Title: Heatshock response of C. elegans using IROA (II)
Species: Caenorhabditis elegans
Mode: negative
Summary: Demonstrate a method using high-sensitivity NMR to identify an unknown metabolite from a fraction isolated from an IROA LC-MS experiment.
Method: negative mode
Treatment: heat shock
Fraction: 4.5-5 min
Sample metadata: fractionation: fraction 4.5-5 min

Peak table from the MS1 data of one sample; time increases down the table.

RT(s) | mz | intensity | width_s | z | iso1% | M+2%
755 | 122.9691 | 2.3e4 | 50 | - | - | -
758 | 111.0084 | 2.5e4 | 16 | - | - | -
758 | 297.2061 | 2.1e4 | 15 | - | - | -
758 | 283.2269 | 2.0e4 | 54 | - | - | -
759 | 325.2373 | 2.2e4 | 21 | - | - | -
760 | 119.0360 | 4.0e4 | 20 | - | - | -
760 | 733.5461 | 2.4e4 | 65 | - | - | -
762 | 321.2094 | 8.5e4 | 6 | - | - | -
764 | 425.2565 | 1.6e5 | 5 | - | - | -
766 | 351.2529 | 4.0e4 | 15 | - | - | -
767 | 351.2199 | 2.6e4 | 6 | - | - | -
770 | 792.8950 | 5.2e5 | 6 | 1 | 16 | 34
770 | 250.1439 | 3.4e5 | 5 | - | - | -
770 | 532.9236 | 3.0e5 | 7 | 1 | 12 | 32
770 | 77.6594 | 1.7e5 | 5 | - | - | -
770 | 680.9187 | 7.4e4 | 6 | - | - | -
770 | 299.2580 | 7.0e4 | 7 | - | - | -
770 | 77.6584 | 6.0e4 | 6 | - | - | -
770 | 558.9228 | 4.9e4 | 7 | - | - | -
770 | 598.9153 | 3.7e4 | 6 | - | - | -
770 | 162.9822 | 3.4e4 | 16 | - | - | -
770 | 387.1133 | 2.3e4 | 27 | - | - | -
770 | 287.1127 | 2.2e4 | 11 | - | - | -
770 | 256.8580 | 2.0e4 | 35 | - | - | -
770 | 238.9308 | 2.0e4 | 63 | - | - | -
771 | 111.0087 | 2.7e4 | 16 | - | - | -
771 | 777.6594 | 2.3e4 | 7 | - | - | -
771 | 814.5467 | 2.1e4 | 10 | - | - | -
771 | 233.1023 | 2.1e4 | 12 | - | - | -
771 | 327.2530 | 2.0e4 | 8 | - | - | -
772 | 469.2824 | 6.8e4 | 5 | - | - | -
772 | 255.1957 | 2.2e4 | 37 | - | - | -
773 | 119.0361 | 3.8e4 | 10 | - | - | -
775 | 440.2427 | 3.8e5 | 8 | 1 | 29 | -
775 | 507.3266 | 1.2e5 | 8 | - | - | -
775 | 506.3233 | 1.2e5 | 8 | - | - | -
775 | 508.3300 | 7.4e4 | 10 | 1 | 49 | -
775 | 529.4006 | 7.2e4 | 7 | - | - | -
775 | 528.3973 | 5.8e4 | 8 | - | - | -
775 | 530.4037 | 5.1e4 | 7 | - | - | -
775 | 527.3939 | 4.0e4 | 8 | - | - | -
775 | 531.4073 | 3.4e4 | 7 | - | - | -
775 | 526.3909 | 3.0e4 | 6 | - | - | -
776 | 473.2808 | 5.9e4 | 10 | 1 | 29 | -
776 | 145.9231 | 2.1e4 | 39 | - | - | -
778 | 342.2635 | 3.4e4 | 16 | - | - | -
778 | 513.3082 | 2.9e4 | 5 | - | - | -
778 | 111.0087 | 2.5e4 | 22 | - | - | -
781 | 714.9034 | 5.3e4 | 12 | - | - | -
781 | 740.9033 | 2.4e4 | 10 | - | - | -
782 | 736.9440 | 3.5e4 | 17 | - | - | -
782 | 162.9815 | 3.4e4 | 13 | - | - | -
782 | 141.0302 | 2.3e4 | 49 | - | - | -
782 | 223.0968 | 2.1e4 | 34 | - | - | -
782 | 716.9007 | 2.0e4 | 6 | - | - | -
788 | 119.0360 | 3.7e4 | 15 | - | - | -
790 | 257.2113 | 3.8e4 | 10 | - | - | -
793 | 112.9817 | 1.4e5 | 16 | - | - | -
793 | 271.1905 | 2.1e4 | 65 | - | - | -
800 | 748.9302 | 1.6e5 | 8 | 1 | 12 | -
800 | 112.9819 | 1.2e5 | 21 | - | - | -
800 | 774.9293 | 6.0e4 | 7 | - | - | -
800 | 692.9215 | 3.3e4 | 6 | - | - | -
801 | 119.0361 | 3.5e4 | 12 | - | - | -
801 | 646.9162 | 2.7e4 | 6 | - | - | -
